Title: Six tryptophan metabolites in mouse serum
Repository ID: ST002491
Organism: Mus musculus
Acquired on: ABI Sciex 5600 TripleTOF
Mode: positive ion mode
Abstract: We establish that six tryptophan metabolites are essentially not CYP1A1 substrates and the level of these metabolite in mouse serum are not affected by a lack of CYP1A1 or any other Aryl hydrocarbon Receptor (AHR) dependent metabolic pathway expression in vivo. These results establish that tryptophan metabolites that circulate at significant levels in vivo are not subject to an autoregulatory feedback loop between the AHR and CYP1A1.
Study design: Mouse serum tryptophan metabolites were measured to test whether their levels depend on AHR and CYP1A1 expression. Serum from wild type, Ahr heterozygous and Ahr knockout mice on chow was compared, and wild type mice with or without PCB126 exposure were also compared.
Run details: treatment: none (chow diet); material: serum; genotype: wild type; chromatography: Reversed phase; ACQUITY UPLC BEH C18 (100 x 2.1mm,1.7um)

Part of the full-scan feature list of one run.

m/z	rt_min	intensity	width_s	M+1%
478.3268	15.71	5.1e3	26	39
790.5449	15.71	3.5e3	10	-
811.5904	15.71	3.1e3	44	-
839.6193	15.71	2.1e3	16	-
769.5525	15.71	1.9e3	21	-
786.5724	15.71	1.7e3	18	-
570.2776	15.71	1.5e3	10	-
781.0530	15.76	2.6e3	18	-
794.5639	15.76	2.1e3	18	-
787.5342	15.76	1.8e3	23	-
846.5425	15.76	1.8e3	26	-
823.5445	15.76	1.7e3	18	-
855.5670	15.76	1.5e3	18	-
791.5511	15.80	3.9e3	18	-
793.5904	15.80	2.2e3	10	-
408.7446	15.80	1.9e3	34	-
410.7585	15.80	1.8e3	23	-
822.5957	15.80	1.8e3	13	-
864.5618	15.80	1.7e3	26	-
408.2462	15.80	1.5e3	26	-
789.5400	15.80	1.5e3	70	-
790.5541	15.84	4.4e3	18	-
764.5177	15.84	4.4e3	49	-
780.0811	15.84	2.7e3	16	-
791.6231	15.84	1.7e3	18	-
337.1649	15.84	1.5e3	21	-
420.7452	15.84	1.5e3	13	-
669.9243	15.89	2.2e3	13	-
524.3671	15.93	2.0e6	10	-
525.3706	15.93	1.1e6	10	10
546.3482	15.93	7.4e4	13	30
482.3203	15.93	3.7e4	10	27
552.3286	15.93	1.2e4	8	72
290.6468	15.93	6.2e3	13	47
506.3573	15.93	3.7e3	13	-
311.1609	15.93	3.5e3	13	35
281.6610	15.93	2.8e3	16	-
522.7049	15.97	9.2e3	10	-
592.6564	15.97	7.8e3	13	-
531.0093	15.97	7.8e3	13	-
705.5823	15.97	3.0e3	88	-
593.7204	15.97	2.9e3	10	-
554.3238	15.97	2.6e3	10	-
670.4272	16.02	4.1e3	18	-
854.5587	16.02	1.7e3	31	-
865.5241	16.06	4.6e3	41	-
816.5786	16.06	1.6e3	8	-
443.3353	16.06	1.6e3	10	-
759.5678	16.10	3.8e5	13	-
783.5671	16.10	3.4e5	21	-
419.7459	16.10	3.3e3	23	-
787.6647	16.10	1.6e3	8	-
790.5450	16.15	3.0e3	18	-
407.3430	16.15	1.8e3	31	-
420.7433	16.15	1.4e3	67	62
636.4150	16.15	1.4e3	21	-
748.5208	16.19	2.9e3	75	-
798.5281	16.19	2.4e3	34	72
776.5685	16.19	1.4e3	31	-
820.5856	16.19	1.4e3	21	-
303.2303	16.23	1.8e4	10	25
359.1508	16.23	1.7e3	10	-
782.5639	16.27	3.2e5	85	-
550.3825	16.27	4.9e4	10	32
572.3655	16.27	5.5e3	10	30
508.3365	16.27	2.3e3	10	-
762.5804	16.27	2.1e3	52	-
810.5282	16.27	1.7e3	36	-
800.0265	16.27	1.5e3	10	85
784.5706	16.32	3.4e4	93	-
764.5168	16.32	2.0e3	67	-
866.5756	16.32	1.8e3	23	-
410.7597	16.32	1.6e3	67	-
355.2838	16.36	3.7e3	8	-
786.5794	16.36	2.0e3	60	-
813.5341	16.36	1.8e3	36	-
803.5375	16.40	2.6e3	34	-
716.5180	16.40	1.6e3	78	-
804.5462	16.45	4.2e4	54	-
279.2304	16.45	4.1e4	10	19
335.1492	16.45	3.9e3	10	-
749.5244	16.45	2.3e3	49	-
829.5451	16.45	2.2e3	44	-
782.0695	16.45	1.6e3	28	-
822.5357	16.45	1.6e3	21	-
261.2195	16.45	1.4e3	16	-
466.3264	16.49	4.6e3	8	-
383.3650	16.53	2.2e3	52	36
510.3879	16.58	1.5e4	8	29
468.3415	16.58	4.5e3	8	-
336.2760	16.58	2.8e3	39	42
758.6394	16.58	1.7e3	18	-
816.6259	16.58	1.6e3	21	-
689.5544	16.62	8.6e3	39	44
811.0279	16.62	1.8e3	67	-
650.4336	16.66	1.3e4	13	39
672.4177	16.66	3.7e3	10	-
539.3868	16.66	1.6e3	16	-
355.2824	16.71	4.1e4	10	25
377.2640	16.71	1.1e4	10	-
